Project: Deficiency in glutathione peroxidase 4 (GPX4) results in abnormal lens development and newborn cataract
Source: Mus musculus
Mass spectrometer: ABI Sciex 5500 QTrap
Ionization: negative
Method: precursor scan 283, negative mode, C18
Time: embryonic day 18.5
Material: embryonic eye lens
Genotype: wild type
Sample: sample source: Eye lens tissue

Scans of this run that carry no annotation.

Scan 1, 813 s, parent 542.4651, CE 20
301.0000 (29.9)
308.9833 (26.9)
315.1000 (53.8)
319.0238 (64.2)
320.9717 (29.9)
343.1500 (35.8)
351.0158 (25.4)
376.9042 (37.3)
379.0167 (100.0)
384.8500 (26.9)
399.0375 (29.9)
402.9500 (70.2)
418.8850 (31.4)
422.9550 (37.3)
434.9054 (44.8)
442.8920 (28.4)
456.9447 (40.3)
462.9250 (58.2)
478.9000 (49.3)
482.9889 (61.2)
503.0500 (56.7)
522.8615 (67.2)

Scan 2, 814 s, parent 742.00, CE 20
279.2750 (5.0)
281.2278 (100.0)
281.7292 (6.9)
307.0000 (7.6)
354.0045 (6.9)
376.0077 (4.1)
376.9875 (4.7)
426.9500 (4.7)
477.8900 (6.0)
478.2083 (16.7)
521.9500 (7.6)
537.8975 (10.7)
557.9833 (11.0)
561.8810 (4.1)
575.9800 (4.7)
601.7750 (7.6)
615.8000 (5.7)
621.7700 (4.7)
641.8466 (10.1)
661.9243 (12.3)
681.9100 (5.0)
701.8200 (5.4)

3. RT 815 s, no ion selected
431.4000 (57.1)
487.5000 (9.5)
717.0000 (19.0)
744.7600 (100.0)
793.6000 (28.6)
806.4000 (85.7)
856.0000 (38.1)
879.2500 (38.1)
882.2500 (9.5)

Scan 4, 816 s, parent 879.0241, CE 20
327.1000 (42.3)
331.1000 (26.9)
332.9591 (35.9)
340.9824 (44.9)
368.9038 (25.6)
382.9625 (28.2)
426.8965 (34.6)
430.8786 (24.4)
498.8875 (25.6)
547.0357 (30.8)
550.9056 (29.5)
631.0133 (30.8)
634.8929 (28.2)
654.9143 (100.0)
674.9323 (51.3)
694.9276 (32.1)
710.9000 (30.8)
714.8417 (46.1)
718.9773 (29.5)
734.8594 (50.0)
798.8967 (35.9)
858.8632 (69.2)

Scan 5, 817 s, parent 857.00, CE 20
305.2649 (20.3)
306.2961 (5.0)
307.3813 (7.1)
333.3095 (18.8)
333.9125 (3.1)
334.3000 (3.8)
364.9778 (3.8)
398.8500 (3.8)
428.8375 (3.1)
510.8900 (6.7)
526.9000 (5.9)
564.8682 (4.0)
589.1250 (5.0)
619.0250 (5.0)
652.9857 (4.0)
672.9435 (15.5)
692.9434 (4.0)
712.7328 (9.0)
795.4727 (10.3)
796.4476 (100.0)
797.4467 (30.3)
816.9600 (3.3)

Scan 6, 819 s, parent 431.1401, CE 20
242.9675 (11.7)
303.0076 (25.9)
304.9872 (27.8)
306.9581 (48.0)
311.0077 (13.2)
315.0547 (14.1)
317.0147 (12.0)
323.0344 (22.9)
325.0600 (15.6)
326.9675 (38.3)
331.0285 (38.1)
342.9925 (16.1)
345.0794 (13.7)
346.9978 (11.7)
347.9435 (14.9)
350.9651 (58.0)
362.9053 (11.5)
370.9575 (56.6)
383.0318 (11.7)
390.9634 (100.0)
402.9625 (13.2)
410.9144 (78.3)

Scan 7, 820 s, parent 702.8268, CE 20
255.2413 (100.0)
307.0143 (59.8)
349.0214 (33.7)
366.9937 (45.7)
418.9000 (46.7)
434.9000 (29.3)
452.9405 (50.0)
464.2781 (65.2)
478.9646 (70.7)
494.9462 (58.7)
498.9000 (44.6)
502.8944 (30.4)
516.8500 (39.1)
518.8981 (55.4)
536.9938 (29.3)
538.8880 (31.5)
562.8677 (54.3)
582.9760 (44.6)
602.8976 (88.0)
622.9200 (80.4)
662.8500 (30.4)
682.8531 (33.7)

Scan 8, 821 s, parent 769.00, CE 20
255.2443 (64.5)
390.9679 (39.5)
417.0500 (43.4)
430.9232 (59.2)
436.8923 (40.8)
454.8923 (56.6)
478.9146 (60.5)
484.9125 (44.7)
498.9125 (39.5)
514.9412 (39.5)
518.8964 (40.8)
522.9675 (57.9)
524.9573 (60.5)
544.8870 (51.3)
564.9369 (79.0)
584.8875 (100.0)
620.8727 (53.9)
648.8160 (77.6)
668.9425 (53.9)
708.9261 (42.1)
728.8555 (63.2)
748.9286 (43.4)

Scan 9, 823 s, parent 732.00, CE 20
303.9500 (24.0)
335.0125 (24.0)
356.0206 (32.0)
356.9875 (24.0)
364.0071 (25.6)
397.9433 (26.4)
415.8857 (24.0)
443.8786 (26.4)
461.9350 (30.4)
465.9429 (32.8)
507.9689 (42.4)
519.9500 (24.0)
547.9947 (49.6)
567.8808 (24.8)
591.9103 (28.8)
611.9583 (57.6)
631.9324 (32.8)
648.0658 (30.4)
651.9146 (58.4)
671.8797 (69.6)
691.9109 (46.4)
711.8649 (100.0)

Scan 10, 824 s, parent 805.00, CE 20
255.2263 (100.0)
256.2125 (16.7)
281.2357 (59.1)
282.2417 (26.3)
377.0300 (3.0)
426.9447 (3.5)
442.9100 (2.0)
478.8786 (5.1)
480.2833 (15.7)
481.1714 (26.3)
506.1900 (6.1)
507.1833 (5.1)
508.5063 (3.0)
512.8000 (2.0)
644.8250 (10.6)
744.4032 (28.8)
744.6617 (8.6)
745.4045 (49.5)

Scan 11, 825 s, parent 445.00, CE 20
246.9529 (14.8)
298.9556 (25.4)
301.0300 (53.1)
316.9688 (37.1)
318.9612 (37.5)
320.9542 (43.0)
324.9893 (48.4)
329.0290 (14.8)
336.9932 (29.3)
340.9688 (40.2)
344.9722 (81.3)
356.9793 (35.1)
359.0094 (15.6)
360.9661 (30.1)
364.9402 (58.6)
376.9633 (30.9)
380.9878 (17.6)
384.9070 (69.6)
385.1458 (24.6)
404.9304 (77.0)
424.9467 (100.0)
426.8964 (16.8)

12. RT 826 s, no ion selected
560.5000 (4.4)
582.0000 (8.9)
744.2000 (35.5)
766.5000 (15.6)
773.0000 (46.7)
806.2857 (6.7)
833.0870 (100.0)
954.0000 (17.8)

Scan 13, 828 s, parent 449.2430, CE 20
284.9568 (19.9)
299.0175 (19.2)
300.9682 (26.0)
302.9930 (18.0)
305.0581 (59.6)
308.9954 (20.2)
320.9794 (17.0)
322.9539 (29.8)
325.0375 (54.2)
328.9463 (23.7)
331.0312 (18.3)
340.9805 (29.5)
342.9808 (20.2)
344.9636 (22.4)
348.9397 (41.3)
360.9927 (31.4)
365.0214 (19.6)
368.9672 (55.7)
388.9674 (80.8)
400.9265 (16.7)
408.9288 (100.0)
428.8929 (80.8)

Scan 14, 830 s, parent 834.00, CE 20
281.2393 (75.5)
282.2063 (54.5)
283.2621 (50.3)
284.2556 (10.5)
309.2968 (65.7)
310.2896 (53.1)
311.3474 (24.5)
328.0362 (21.0)
405.9429 (11.9)
421.2500 (12.6)
427.9625 (10.5)
437.1342 (19.6)
491.2333 (9.8)
508.2436 (39.9)
509.3180 (52.4)
559.9625 (10.5)
609.9300 (12.6)
709.9000 (16.1)
727.9875 (11.2)
773.4468 (100.0)
774.4375 (59.4)
793.8500 (14.7)

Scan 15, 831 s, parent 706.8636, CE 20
353.0350 (45.0)
392.9604 (66.7)
412.8750 (51.7)
414.9917 (100.0)
440.9250 (56.7)
442.8618 (60.0)
454.9000 (58.3)
458.8591 (75.0)
462.9167 (78.3)
482.9125 (46.7)
502.9000 (50.0)
518.9487 (46.7)
522.8780 (93.3)
542.8882 (53.3)
546.8958 (98.4)
562.9193 (55.0)
566.9200 (75.0)
586.9053 (61.7)
618.8447 (46.7)
646.8680 (96.6)
666.8386 (91.7)
686.9340 (78.3)

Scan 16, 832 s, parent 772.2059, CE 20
281.2535 (43.3)
283.2167 (5.5)
309.2607 (100.0)
310.0750 (12.6)
318.0143 (4.7)
319.9800 (9.4)
358.0000 (9.4)
366.0357 (7.1)
456.8500 (9.4)
461.8875 (9.4)
462.1917 (11.0)
465.9000 (6.3)
500.0431 (8.7)
503.8382 (5.5)
508.2233 (26.8)
511.9500 (21.3)
525.8500 (7.1)
527.9000 (16.5)
571.9437 (14.2)
607.8143 (7.1)
643.9382 (5.5)
711.8300 (30.7)

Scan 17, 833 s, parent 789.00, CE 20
317.0300 (29.2)
396.9667 (35.4)
398.9000 (36.9)
404.9923 (61.5)
429.1500 (46.1)
438.8500 (32.3)
457.0273 (43.1)
464.2409 (32.3)
504.8450 (58.4)
544.8662 (53.9)
574.8035 (33.8)
584.9017 (100.0)
608.8893 (32.3)
624.9177 (61.5)
648.8800 (29.2)
664.8625 (41.5)
668.9850 (29.2)
708.9722 (32.3)
728.8625 (73.8)
729.4000 (36.9)
748.8318 (36.9)
769.0100 (38.5)

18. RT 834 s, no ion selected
405.5000 (7.6)
431.5000 (7.6)
531.2857 (5.7)
567.0000 (17.0)
745.6364 (18.9)
795.0000 (22.6)
806.9167 (88.7)
833.0323 (100.0)

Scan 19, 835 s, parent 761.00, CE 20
304.9974 (22.6)
343.0409 (25.1)
379.0204 (23.6)
394.9525 (22.1)
405.2202 (39.2)
428.9135 (26.6)
468.9553 (22.1)
488.8427 (25.1)
496.9119 (44.7)
534.8691 (25.1)
536.8820 (35.7)
556.8913 (37.7)
576.8482 (27.1)
600.8530 (22.1)
616.9091 (23.6)
640.9814 (40.2)
660.8614 (24.1)
680.8972 (38.7)
700.9031 (40.7)
715.4150 (100.0)
720.8945 (49.8)
740.8960 (29.6)

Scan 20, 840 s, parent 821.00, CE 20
310.9527 (33.9)
333.0286 (38.0)
448.9837 (33.1)
470.9287 (33.9)
488.8943 (35.6)
490.9357 (56.2)
516.8885 (33.9)
534.9177 (33.9)
556.8834 (89.3)
576.9300 (56.2)
596.9643 (56.2)
614.9643 (35.6)
616.9543 (72.7)
634.8956 (42.2)
636.8984 (50.4)
654.9850 (67.8)
656.8544 (50.4)
700.8661 (100.0)
740.8834 (36.4)
760.9083 (71.1)
780.9183 (48.8)
800.8455 (85.1)

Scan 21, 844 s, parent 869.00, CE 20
318.9650 (40.6)
355.1357 (37.8)
440.9250 (41.9)
473.0045 (63.5)
526.8528 (37.8)
556.8341 (47.3)
562.9500 (48.7)
564.9354 (100.0)
580.9238 (45.9)
582.8458 (52.7)
588.9540 (60.8)
605.0089 (43.2)
612.8625 (59.5)
624.9325 (93.3)
644.9250 (45.9)
648.8917 (40.6)
748.8625 (50.0)
768.7750 (54.1)
780.9833 (43.2)
788.9000 (50.0)
808.8095 (71.6)
848.8645 (71.6)

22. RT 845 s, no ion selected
424.8400 (52.4)
447.2500 (19.0)
457.0000 (71.4)
536.6923 (33.3)
540.8461 (11.9)
714.4000 (42.8)
728.7143 (7.1)
746.2500 (50.0)
788.6667 (40.5)
806.8536 (76.2)
833.0000 (100.0)
852.5000 (9.5)

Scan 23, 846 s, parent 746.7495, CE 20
255.2451 (100.0)
256.2000 (24.7)
283.2693 (26.4)
418.9808 (22.4)
422.8808 (27.6)
455.0500 (18.4)
462.9380 (17.8)
476.8714 (27.0)
502.8716 (23.0)
508.7735 (20.7)
510.9283 (20.1)
516.8722 (21.8)
522.8638 (22.4)
538.9210 (22.4)
542.8976 (32.2)
560.8605 (23.0)
562.8948 (35.6)
606.8478 (26.4)
646.8500 (33.9)
666.8118 (18.4)
706.8409 (39.1)
726.8980 (24.7)

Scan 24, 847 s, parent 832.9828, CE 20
281.2177 (79.2)
281.7000 (6.2)
283.2375 (6.2)
309.2603 (80.7)
310.3100 (13.5)
311.2571 (6.2)
382.9700 (3.6)
402.9375 (4.2)
442.8700 (3.6)
453.8875 (7.8)
466.9889 (3.6)
470.9059 (7.3)
500.9300 (6.2)
506.2143 (3.1)
508.2197 (45.8)
509.2500 (4.7)
648.8625 (4.2)
650.8500 (4.2)
672.9125 (5.2)
692.8500 (6.2)
772.4377 (100.0)
773.4112 (61.5)

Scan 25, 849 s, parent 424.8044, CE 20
143.0409 (9.0)
215.0250 (7.2)
235.0077 (4.5)
255.0562 (14.4)
273.0500 (8.1)
304.9719 (36.0)
307.0500 (5.4)
309.0357 (2.7)
312.9559 (12.6)
316.9800 (6.3)
318.9763 (12.6)
321.3654 (15.3)
324.9596 (91.9)
337.0000 (37.8)
341.0600 (18.0)
341.9447 (6.3)
345.0220 (38.7)
356.9933 (11.7)
364.9581 (92.8)
384.9139 (100.0)
404.9129 (59.5)
405.2318 (9.0)

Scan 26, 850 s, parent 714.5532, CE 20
328.9500 (41.2)
359.0562 (51.2)
421.0234 (40.0)
450.8727 (100.0)
458.9920 (41.2)
471.0240 (51.2)
478.8600 (47.5)
482.9318 (48.8)
486.8889 (41.2)
488.8914 (48.8)
490.9836 (71.2)
506.8774 (56.2)
510.9708 (86.2)
530.9646 (78.8)
548.8750 (42.5)
570.8620 (57.5)
574.9214 (48.8)
588.9000 (41.2)
634.8311 (75.0)
654.9167 (57.5)
674.9030 (82.5)
694.8881 (97.5)

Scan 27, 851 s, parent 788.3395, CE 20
281.2500 (17.4)
346.0500 (8.7)
364.9500 (8.7)
367.0500 (8.7)
369.0000 (8.7)
385.9875 (10.9)
405.0909 (7.2)
420.9000 (8.7)
464.2354 (100.0)
490.3250 (11.6)
492.2080 (15.2)
496.8667 (10.1)
516.0000 (17.4)
519.0346 (10.1)
530.9714 (7.2)
563.8200 (8.7)
563.9846 (15.2)
584.8500 (8.7)
607.9000 (11.6)
707.9250 (15.2)
728.4802 (92.8)
767.8444 (9.4)

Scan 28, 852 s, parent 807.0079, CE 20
255.2828 (89.6)
256.2355 (50.0)
283.2105 (30.5)
318.8154 (17.1)
329.0682 (12.2)
337.0250 (11.0)
352.9565 (15.9)
382.9115 (18.3)
386.9300 (16.5)
395.1063 (14.6)
508.2390 (78.7)
509.2284 (17.1)
582.8600 (11.0)
634.8500 (11.0)
642.8620 (12.8)
666.8923 (14.0)
682.9850 (15.9)
686.8286 (12.2)
706.7786 (13.4)
746.3881 (77.4)
747.3922 (100.0)
786.8286 (12.8)

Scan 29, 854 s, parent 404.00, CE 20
145.0100 (3.3)
172.1643 (2.5)
205.9875 (11.7)
245.9900 (3.3)
259.9750 (5.0)
272.0667 (11.7)
276.0500 (12.5)
284.0500 (7.5)
298.0583 (7.5)
303.9917 (12.5)
316.0167 (16.7)
317.9143 (5.0)
323.9891 (35.0)
338.0714 (8.3)
340.0080 (15.0)
342.0143 (5.0)
343.9826 (100.0)
358.0300 (5.0)
363.9438 (50.0)
364.1667 (8.3)
384.0194 (50.0)
386.0000 (15.0)

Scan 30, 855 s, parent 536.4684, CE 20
303.1026 (16.1)
305.0000 (24.5)
316.9500 (18.8)
332.9615 (28.6)
352.9361 (74.5)
354.9875 (23.4)
368.9400 (16.7)
370.9975 (26.0)
372.9780 (100.0)
390.9714 (14.1)
392.9071 (58.9)
394.9825 (22.9)
410.9139 (20.3)
412.8976 (40.1)
416.9593 (31.8)
428.9037 (17.2)
436.8932 (52.6)
456.9387 (16.7)
476.9611 (47.4)
496.9117 (45.9)
497.5000 (18.8)
516.9008 (84.4)
